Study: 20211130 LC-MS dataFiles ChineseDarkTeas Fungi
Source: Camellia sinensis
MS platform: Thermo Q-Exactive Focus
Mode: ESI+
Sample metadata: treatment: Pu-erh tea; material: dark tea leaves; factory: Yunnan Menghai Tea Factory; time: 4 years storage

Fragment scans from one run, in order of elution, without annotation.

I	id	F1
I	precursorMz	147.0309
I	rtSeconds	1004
64.928 3;
78.997 3;
97.008 10;
99.004 4;
106.004 3;
122.019 2;
123.965 8;
124.015 100;
142.026 14;
147.031 11

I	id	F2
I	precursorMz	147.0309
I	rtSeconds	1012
64.927 5;
78.997 4;
97.008 11;
99.003 4;
106.004 3;
119.086 3;
122.019 2;
123.965 10;
124.015 100;
142.026 18;
147.031 13

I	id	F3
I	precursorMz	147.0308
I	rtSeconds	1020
64.928 11;
78.997 3;
97.008 10;
99.004 5;
105.070 2;
106.004 4;
119.086 3;
122.019 2;
123.964 20;
124.015 100;
142.026 19;
147.031 12

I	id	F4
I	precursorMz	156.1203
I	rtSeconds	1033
59.032 11;
75.026 3;
75.078 2;
77.042 23;
87.063 8;
93.037 11;
105.073 100;
133.104 22;
150.009 2;
156.120 3

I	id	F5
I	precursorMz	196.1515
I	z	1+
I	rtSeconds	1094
61.011 32;
62.990 3;
73.047 17;
75.026 3;
79.021 7;
81.070 18;
91.057 100;
93.037 6;
105.073 10;
107.052 10;
114.074 3;
145.104 2;
155.125 3;
173.136 71;
196.152 12

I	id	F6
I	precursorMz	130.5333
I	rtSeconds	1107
68.993 4;
72.937 3;
77.999 25;
87.004 100;
90.948 3;
96.009 6;
113.964 31

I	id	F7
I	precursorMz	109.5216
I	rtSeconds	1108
65.993 8;
72.937 2;
74.998 10;
77.999 19;
87.004 100;
96.009 9

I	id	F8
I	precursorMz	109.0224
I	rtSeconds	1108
59.074 2;
67.055 5;
67.996 3;
77.001 31;
86.006 100;
95.012 5

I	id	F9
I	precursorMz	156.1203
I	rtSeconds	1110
57.068 2;
59.032 6;
77.042 22;
87.063 5;
93.037 6;
105.073 100;
115.095 4;
133.105 32

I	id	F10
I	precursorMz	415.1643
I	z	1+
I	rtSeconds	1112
57.981 2;
102.900 2;
119.086 16;
123.024 15;
123.034 3;
136.844 2;
268.025 3;
415.163 100

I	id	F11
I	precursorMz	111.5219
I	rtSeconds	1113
57.985 17;
70.947 18;
74.033 19;
84.011 18;
88.004 45;
89.002 100;
97.010 27;
98.007 67;
100.012 32

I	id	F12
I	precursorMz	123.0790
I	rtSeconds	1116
52.981 5;
81.070 15;
82.053 100;
95.049 6;
123.081 77

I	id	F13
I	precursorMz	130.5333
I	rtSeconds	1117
68.993 4;
72.937 3;
77.999 25;
87.004 100;
90.948 3;
96.009 8;
108.959 2;
113.964 33

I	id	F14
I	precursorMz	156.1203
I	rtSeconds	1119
59.031 6;
62.990 5;
75.026 4;
77.042 40;
81.000 3;
87.062 6;
90.948 3;
93.037 11;
100.058 3;
105.073 100;
115.095 7;
121.068 3;
128.089 12;
133.104 24;
156.120 4

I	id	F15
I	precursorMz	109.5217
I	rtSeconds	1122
65.992 6;
67.945 3;
71.940 6;
74.998 18;
77.999 24;
84.003 4;
87.004 100;
96.010 12;
98.014 5

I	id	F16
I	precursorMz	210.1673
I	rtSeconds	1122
52.950 2;
57.049 2;
59.032 29;
61.011 20;
63.027 3;
65.924 2;
75.026 22;
77.042 58;
79.021 32;
81.000 4;
81.070 11;
93.037 37;
95.016 10;
100.058 4;
102.037 4;
105.073 56;
117.073 9;
128.089 9;
145.104 8;
187.151 100;
192.906 2;
194.096 3;
210.168 27

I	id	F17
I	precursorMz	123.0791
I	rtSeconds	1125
82.053 100;
106.870 2;
123.080 16

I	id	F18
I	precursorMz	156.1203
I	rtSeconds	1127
59.031 7;
62.990 5;
75.026 4;
77.042 45;
81.000 4;
87.062 6;
93.037 12;
100.058 4;
105.073 100;
115.094 4;
128.089 10;
133.104 29;
156.120 4

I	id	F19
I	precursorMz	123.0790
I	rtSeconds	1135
82.053 100;
123.080 11

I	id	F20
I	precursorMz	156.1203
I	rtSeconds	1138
59.032 14;
62.990 3;
75.026 7;
77.042 40;
87.063 8;
93.037 8;
105.073 100;
115.094 4;
128.090 3;
133.105 26

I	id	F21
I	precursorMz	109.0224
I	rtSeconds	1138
67.054 27;
70.953 4;
77.001 22;
84.959 4;
85.105 4;
86.006 100;
95.012 7

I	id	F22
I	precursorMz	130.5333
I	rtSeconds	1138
68.993 4;
72.937 2;
77.999 28;
87.004 100;
90.948 3;
96.009 3;
108.958 2;
110.020 7;
113.964 29

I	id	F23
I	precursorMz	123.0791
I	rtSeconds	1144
79.054 2;
81.070 11;
82.053 100;
123.080 32

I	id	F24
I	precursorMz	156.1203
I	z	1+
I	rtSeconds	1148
59.031 7;
62.990 5;
75.026 3;
77.042 37;
81.000 3;
87.062 7;
93.037 12;
98.048 2;
100.058 4;
105.073 100;
115.094 5;
121.068 2;
128.089 13;
133.104 29;
156.121 4

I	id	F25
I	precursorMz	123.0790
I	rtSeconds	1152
81.070 3;
82.053 100;
123.080 11

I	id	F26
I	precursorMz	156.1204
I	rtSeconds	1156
59.031 9;
62.990 3;
75.026 4;
77.042 34;
87.063 5;
93.037 9;
97.102 3;
105.073 100;
115.094 3;
133.104 35;
156.120 3

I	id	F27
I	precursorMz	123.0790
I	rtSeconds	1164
82.053 100;
123.080 10

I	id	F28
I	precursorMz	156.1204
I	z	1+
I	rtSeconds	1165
59.032 13;
60.983 2;
75.026 6;
77.042 32;
87.063 6;
98.047 4;
105.073 100;
115.095 5;
128.089 4;
133.105 31;
133.113 4

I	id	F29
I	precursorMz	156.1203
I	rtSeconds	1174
59.031 6;
62.990 5;
75.026 2;
77.042 35;
81.000 5;
87.062 7;
93.037 11;
98.048 8;
100.058 2;
105.073 100;
110.071 4;
115.094 5;
128.089 13;
133.104 30;
139.074 6;
156.121 3

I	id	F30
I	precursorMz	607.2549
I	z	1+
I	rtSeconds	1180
174.807 2;
304.258 2;
310.020 2;
317.309 2;
405.200 2;
415.947 2;
419.220 4;
431.188 10;
445.200 3;
447.216 2;
461.413 2;
547.232 16;
607.255 100

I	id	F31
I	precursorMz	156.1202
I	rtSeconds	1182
58.075 2;
59.032 15;
62.990 3;
75.026 3;
77.042 34;
87.063 5;
93.037 5;
105.073 100;
115.094 4;
128.089 4;
133.104 26;
142.093 2

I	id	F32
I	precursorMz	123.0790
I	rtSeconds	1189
82.053 100;
123.080 11

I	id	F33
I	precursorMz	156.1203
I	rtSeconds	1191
59.032 11;
75.026 3;
77.042 34;
87.063 12;
93.037 9;
98.047 10;
105.073 100;
115.095 2;
128.089 5;
133.105 30;
139.074 4

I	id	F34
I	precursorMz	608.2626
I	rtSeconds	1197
82.106 2;
103.890 1;
135.181 2;
224.825 2;
232.228 2;
350.216 2;
405.209 3;
430.179 2;
445.202 3;
473.198 7;
475.211 2;
488.220 2;
503.246 2;
536.240 2;
548.244 14;
549.250 29;
608.263 100

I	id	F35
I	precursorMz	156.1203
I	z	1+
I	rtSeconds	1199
59.031 6;
62.990 4;
75.026 2;
77.042 37;
81.000 5;
87.063 6;
93.037 10;
98.048 9;
100.058 4;
105.073 100;
110.071 4;
115.094 5;
121.068 3;
128.089 13;
133.104 29;
139.074 4;
156.121 5

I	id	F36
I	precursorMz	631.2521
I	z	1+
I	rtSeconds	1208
65.079 3;
103.854 4;
178.168 4;
359.355 3;
537.224 18;
555.237 13;
581.215 4;
587.263 6;
613.239 5;
631.252 100

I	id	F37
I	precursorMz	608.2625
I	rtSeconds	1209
59.905 5;
65.059 5;
110.006 6;
119.091 6;
388.893 6;
445.201 7;
445.948 6;
548.243 24;
549.249 30;
584.742 6;
608.265 100

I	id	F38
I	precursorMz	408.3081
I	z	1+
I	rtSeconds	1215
50.064 6;
67.089 7;
81.019 40;
122.057 7;
191.101 8;
221.176 52;
236.163 30;
250.177 100;
266.173 37;
362.302 13

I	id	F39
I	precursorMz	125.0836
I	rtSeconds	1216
83.061 17;
84.045 100;
106.115 14;
125.083 88

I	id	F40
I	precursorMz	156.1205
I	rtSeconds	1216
59.031 6;
62.990 4;
75.026 4;
77.042 38;
81.000 3;
87.063 5;
93.037 14;
98.048 5;
100.058 4;
105.073 100;
115.094 4;
128.089 11;
133.104 30;
139.074 3;
156.121 6

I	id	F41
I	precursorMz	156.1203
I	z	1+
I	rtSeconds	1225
59.031 6;
62.990 4;
69.045 3;
77.042 35;
81.000 5;
87.062 5;
93.037 11;
98.048 13;
100.058 3;
105.073 100;
110.071 4;
114.067 3;
115.094 6;
128.089 13;
133.104 31;
139.074 10;
156.120 5

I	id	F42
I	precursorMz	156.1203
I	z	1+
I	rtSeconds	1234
59.032 16;
75.026 6;
77.042 48;
87.063 4;
93.037 7;
105.073 100;
128.089 3;
133.105 36;
139.178 4

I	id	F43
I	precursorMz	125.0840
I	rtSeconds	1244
74.012 11;
84.045 96;
125.082 100

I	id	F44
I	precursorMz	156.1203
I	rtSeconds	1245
56.067 3;
59.032 14;
75.026 3;
77.042 42;
87.063 10;
93.037 5;
105.073 100;
115.094 4;
123.989 3;
127.128 3;
133.105 23

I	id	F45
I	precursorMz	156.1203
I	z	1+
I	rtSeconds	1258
59.031 8;
77.042 26;
87.062 4;
93.037 5;
97.899 4;
105.073 100;
115.094 6;
128.089 4;
133.104 29

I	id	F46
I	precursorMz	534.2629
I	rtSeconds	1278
180.789 1;
222.273 2;
289.881 2;
389.176 3;
398.954 1;
403.191 12;
404.200 2;
409.743 2;
417.208 6;
418.215 10;
419.226 2;
431.184 2;
433.240 23;
446.207 2;
461.233 3;
534.263 100

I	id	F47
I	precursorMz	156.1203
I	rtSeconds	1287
59.031 8;
77.042 39;
93.037 5;
105.073 100;
115.094 6;
133.104 35

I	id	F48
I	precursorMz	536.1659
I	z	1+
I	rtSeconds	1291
73.047 53;
91.058 46;
149.045 30;
159.809 6;
167.056 39;
172.800 5;
225.043 7;
255.871 5;
265.018 5;
267.000 26;
281.051 20;
283.032 34;
297.083 6;
299.062 100;
344.978 12;
346.088 5;
415.038 33;
503.108 52;
519.138 37;
536.165 82

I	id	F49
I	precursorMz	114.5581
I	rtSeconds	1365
53.019 10;
62.024 100;
71.029 52;
82.014 13;
94.045 3

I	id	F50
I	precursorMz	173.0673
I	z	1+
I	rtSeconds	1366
60.987 4;
78.997 2;
80.993 8;
82.014 43;
97.008 3;
99.003 20;
100.024 100;
100.112 3;
104.009 12;
117.969 6;
118.035 23;
122.019 55;
123.040 16;
125.856 2;
132.003 19;
141.051 2;
150.014 66

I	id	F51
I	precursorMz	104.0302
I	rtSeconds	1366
60.081 2;
60.958 100;
72.009 9;
81.014 41;
90.020 19
